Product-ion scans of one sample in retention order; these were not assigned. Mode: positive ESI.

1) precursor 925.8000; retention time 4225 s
strong (>30%): 909.064 908.085
medium (5-30%): 628.766 627.768 601.740 602.761 626.736 625.733 600.722 599.734 891.021 654.764 603.760 653.775

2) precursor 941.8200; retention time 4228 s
strong (>30%): 924.229 659.781 923.282 658.874 882.092
medium (5-30%): 684.837 925.175 603.824 883.074 549.771 573.790 685.803 899.220 577.815

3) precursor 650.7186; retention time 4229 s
strong (>30%): 633.891 633.036
medium (5-30%): 632.220
weak (<5%): 139.150 357.425 634.702 594.734

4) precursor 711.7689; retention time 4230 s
strong (>30%): 580.639
medium (5-30%): 132.138 594.654

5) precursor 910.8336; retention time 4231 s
strong (>30%): 894.074 589.714 876.058 601.716 611.728 587.742
medium (5-30%): 637.765 577.721 641.773 893.442 613.741 575.742 651.787 625.726

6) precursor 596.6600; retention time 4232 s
strong (>30%): 577.970
medium (5-30%): 578.922 352.663

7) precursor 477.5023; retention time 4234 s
strong (>30%): 460.521 419.435
medium (5-30%): 403.758 435.792 139.142 378.883 418.499 163.172 137.105 441.893 421.797 137.874 223.227 296.710

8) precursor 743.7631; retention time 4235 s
strong (>30%): 725.992
medium (5-30%): 708.079 659.880 337.417 575.890 685.958 698.005 725.126 267.333 673.913
weak (<5%): 688.032 726.927 477.710 505.680

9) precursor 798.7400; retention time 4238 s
strong (>30%): 525.676 524.682 553.713 552.696
medium (5-30%): 523.681 551.703
weak (<5%): 497.663 780.976 526.767

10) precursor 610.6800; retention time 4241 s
strong (>30%): 610.677
medium (5-30%): 353.397 297.335 591.664 296.331 352.394 592.667
weak (<5%): 354.400 298.338 357.392 301.329 300.326 356.389 339.382

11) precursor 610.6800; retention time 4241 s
strong (>30%): 592.072
medium (5-30%): 353.691 352.707
weak (<5%): 592.952

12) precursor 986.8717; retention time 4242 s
strong (>30%): 969.229 970.234 952.240 968.292
medium (5-30%): 637.501 929.116 926.185 955.367 914.301 716.067 735.860 916.955 944.422 815.229

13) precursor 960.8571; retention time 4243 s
strong (>30%): 944.223 943.443
medium (5-30%): 926.127 900.500 942.506 903.003 529.719 790.357 578.895 703.903 659.879 902.146 924.482 715.962

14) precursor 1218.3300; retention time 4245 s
strong (>30%): 609.674 608.670 610.677
weak (<5%): 296.330

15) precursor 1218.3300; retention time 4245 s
strong (>30%): 609.907 608.946 610.856
weak (<5%): 611.614

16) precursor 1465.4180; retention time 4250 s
strong (>30%): 1122.096 1349.690 890.852 1447.689 1218.877 532.680 612.625 1421.770 1389.751 1210.388 846.757 1428.318 379.204
medium (5-30%): 906.859

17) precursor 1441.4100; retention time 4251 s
strong (>30%): 834.095
medium (5-30%): 516.907 1220.636 880.740 1355.764 603.998 893.786 1423.811 838.752 853.770 855.010 943.883 835.543 897.201

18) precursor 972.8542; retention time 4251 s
strong (>30%): 956.369 955.294 957.278 914.491 912.265 576.824 939.271 674.627 941.297 938.594 603.666 604.880
medium (5-30%): 716.981 898.326

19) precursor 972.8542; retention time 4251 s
strong (>30%): 955.352 954.453 956.292 603.837 577.809
medium (5-30%): 913.991 549.859 631.870 938.258 937.422 575.830 941.179 943.909 927.302

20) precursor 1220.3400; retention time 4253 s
strong (>30%): 610.677 611.680 609.673
medium (5-30%): 608.669 612.682
weak (<5%): 353.396

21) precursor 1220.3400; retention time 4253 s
strong (>30%): 610.927 611.918 609.939
medium (5-30%): 612.935 608.933

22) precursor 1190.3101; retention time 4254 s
strong (>30%): 609.672 581.642 608.670 582.643 580.639 610.674
medium (5-30%): 296.331 297.335 352.391 563.633 353.398 325.362 592.678 383.165

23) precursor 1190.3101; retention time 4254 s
strong (>30%): 609.866 581.827 610.852 580.848 582.823 608.893

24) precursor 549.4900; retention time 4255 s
strong (>30%): 314.267 475.664
medium (5-30%): 220.099 239.972 531.850 341.658 266.284 150.036 532.674 223.235 367.738

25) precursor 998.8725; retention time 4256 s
strong (>30%): 981.402 980.680 745.660
medium (5-30%): 982.243 743.026 530.869 953.126 528.668 939.055 449.549 660.895 603.635 935.488 880.001

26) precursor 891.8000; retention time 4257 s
strong (>30%): 875.076 874.208 592.815 591.836 873.336 577.890 618.808 576.750 553.866
medium (5-30%): 620.817 635.858 844.262 836.020 599.772

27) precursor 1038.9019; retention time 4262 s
strong (>30%): 1021.223
medium (5-30%): 1004.137 1022.478 981.175 986.151 741.821 994.208 714.959 640.610 978.431 898.021 851.165 993.192 968.492

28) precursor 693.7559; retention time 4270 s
strong (>30%): 677.012 676.109
medium (5-30%): 356.656 608.898 675.360 357.666 635.859 647.092
weak (<5%): 659.019 650.886 658.384 649.863 636.755 685.060

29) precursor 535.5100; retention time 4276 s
strong (>30%): 517.621 281.349
medium (5-30%): 127.170 299.366 149.195 123.130 279.336 155.154

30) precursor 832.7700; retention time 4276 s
strong (>30%): 184.073 267.268 323.331
medium (5-30%): 539.191 464.226 114.880 277.923

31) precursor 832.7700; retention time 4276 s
strong (>30%): 815.993 815.161 561.734 575.769
medium (5-30%): 549.792 574.781 548.630 814.284 566.956 573.812 576.706 776.960 589.867 355.231

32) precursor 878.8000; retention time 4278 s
strong (>30%): 579.749 578.760 605.769 862.101 604.749
medium (5-30%): 577.759 861.284 603.759
weak (<5%): 860.305 580.719 606.850 692.950 551.786 636.961

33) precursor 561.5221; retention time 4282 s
strong (>30%): 543.714
medium (5-30%): 135.120 137.145 205.253 542.728 544.691 249.311 519.708 485.499 502.005
weak (<5%): 333.415 431.760 463.788

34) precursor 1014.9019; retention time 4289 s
strong (>30%): 998.233 997.249 944.375 957.425 885.246 548.681 1008.348 952.447 896.107 987.295 911.198 611.417 732.953 978.397

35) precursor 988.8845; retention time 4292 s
strong (>30%): 971.286 972.291
medium (5-30%): 970.541 944.766 954.234 931.201 913.863 861.856 644.869 933.055 704.991 930.508 953.409 895.829

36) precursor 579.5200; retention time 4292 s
strong (>30%): 504.680 267.334 135.143 137.177 149.143 165.202 136.146
medium (5-30%): 163.120 121.156 323.388 150.186 505.723 522.714

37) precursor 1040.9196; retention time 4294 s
strong (>30%): 1023.476
medium (5-30%): 1005.360 913.165 920.410 577.758 953.669 965.228 980.298 1009.428 985.039 952.194 979.242 661.030 981.367

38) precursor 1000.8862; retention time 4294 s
strong (>30%): 984.301 603.897 983.489 942.192 495.398 914.355 985.234 960.228 719.843 645.033 546.803 974.310 820.194
medium (5-30%): 889.905

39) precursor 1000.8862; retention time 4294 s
strong (>30%): 982.867 983.583 603.699 985.242 941.456 968.718 735.071 760.959
medium (5-30%): 969.519 984.343 900.676 955.226 884.095 942.406

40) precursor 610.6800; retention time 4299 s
strong (>30%): 591.964
medium (5-30%): 592.951

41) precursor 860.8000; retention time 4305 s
strong (>30%): 576.704 577.684 575.857 844.046 843.127 604.828 842.459 578.692 603.675
medium (5-30%): 606.772 602.734 591.831 800.946 561.765

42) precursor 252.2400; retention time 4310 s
strong (>30%): 138.184 140.187 180.922
weak (<5%): 138.825

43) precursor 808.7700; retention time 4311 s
strong (>30%): 791.223
medium (5-30%): 790.585 774.034 563.813 792.003 535.709 749.798 509.730 773.007 537.673
weak (<5%): 523.858 760.004 756.156 550.692

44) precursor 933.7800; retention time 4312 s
strong (>30%): 651.781 649.776 627.802 677.802 599.809
medium (5-30%): 625.756 916.144 653.778 917.232 652.772 631.814 629.760 650.832 632.838

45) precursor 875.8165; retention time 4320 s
strong (>30%): 576.733 859.181 858.184 604.828 575.872 578.869
medium (5-30%): 602.924 857.366 619.900 603.900 577.810 691.021 834.181 552.769

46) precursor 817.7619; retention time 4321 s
strong (>30%): 561.746 563.765 535.699 589.752
medium (5-30%): 549.714 800.056 575.706 293.368 632.926
weak (<5%): 184.170 562.757 761.894 281.336 782.172

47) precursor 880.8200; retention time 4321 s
strong (>30%): 579.762 607.803 578.766 606.804 581.756 580.751
medium (5-30%): 864.095 577.765 605.800 553.813 552.699 863.178 862.294 551.727

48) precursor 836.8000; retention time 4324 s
strong (>30%): 563.742 819.972 537.806 818.962 562.860 564.800
medium (5-30%): 536.841 565.877 577.662 535.709 780.956 777.888 590.832 538.715

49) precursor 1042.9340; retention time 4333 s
strong (>30%): 1025.319
medium (5-30%): 1024.409 1026.302 985.469 982.203 997.898 1007.546 1008.224 983.380 873.178 955.271 999.359 833.359 1011.306

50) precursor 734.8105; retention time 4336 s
strong (>30%): 717.993
medium (5-30%): 717.173 716.126
weak (<5%): 184.139 718.709 197.193

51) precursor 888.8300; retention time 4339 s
strong (>30%): 604.789 603.766 605.775 606.772 872.073 871.157
medium (5-30%): 631.793 632.885 870.122 577.707 564.803 565.831 833.031 832.097

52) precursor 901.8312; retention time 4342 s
strong (>30%): 884.159 885.100 883.209 602.778 578.811
medium (5-30%): 604.819 603.847 601.822 866.332 619.883 617.798 631.874 845.182 842.296

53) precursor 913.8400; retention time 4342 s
strong (>30%): 629.787 896.173 897.112
medium (5-30%): 657.842 631.789 555.726 630.762 573.758 895.315 605.811 629.006 590.787 601.852 603.687

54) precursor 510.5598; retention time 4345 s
strong (>30%): 357.392 356.388
medium (5-30%): 339.380
weak (<5%): 338.376 249.167 350.812 218.774 147.995 382.844 324.308 430.414

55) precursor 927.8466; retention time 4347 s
strong (>30%): 910.233
medium (5-30%): 909.359 645.869 911.078 603.882 882.309 870.214 673.666 896.366 868.251 589.892 895.276 644.781 881.610

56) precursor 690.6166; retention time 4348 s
strong (>30%): 97.101 356.391 184.073 95.085 123.116 111.117 185.223 265.788 457.744 271.072 101.057 439.732 441.413 516.386

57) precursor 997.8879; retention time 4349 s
strong (>30%): 980.447 979.771 981.273
medium (5-30%): 745.833 938.391 940.149 962.305 939.245 953.240 965.590 952.368 966.298 898.209 674.815

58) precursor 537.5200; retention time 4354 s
strong (>30%): 281.333 520.343
medium (5-30%): 519.695 504.408 239.275 521.353 518.862
weak (<5%): 525.896 300.798 503.534 356.441 479.552

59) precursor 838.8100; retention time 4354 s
strong (>30%): 565.711 821.209 822.127 791.911 564.831
medium (5-30%): 537.728 761.767 551.722 579.749 820.520 593.891 781.074 782.952 779.814

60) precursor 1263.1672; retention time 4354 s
strong (>30%): 1245.464
medium (5-30%): 1227.470 1233.066 1008.846 981.109 702.820 1217.565 625.138 677.609 1076.141 533.885 590.926 1122.548 1188.946

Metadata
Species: Homo sapiens
Instrument: LTQ Orbitrap Velos
Run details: method: lipidomics LC-MS/MS positive mode, HSS T3 column, LTQ Orbitrap Velos; time: 48 h; material: primary human airway epithelial cells; treatment: icMERS-CoV infection
Study: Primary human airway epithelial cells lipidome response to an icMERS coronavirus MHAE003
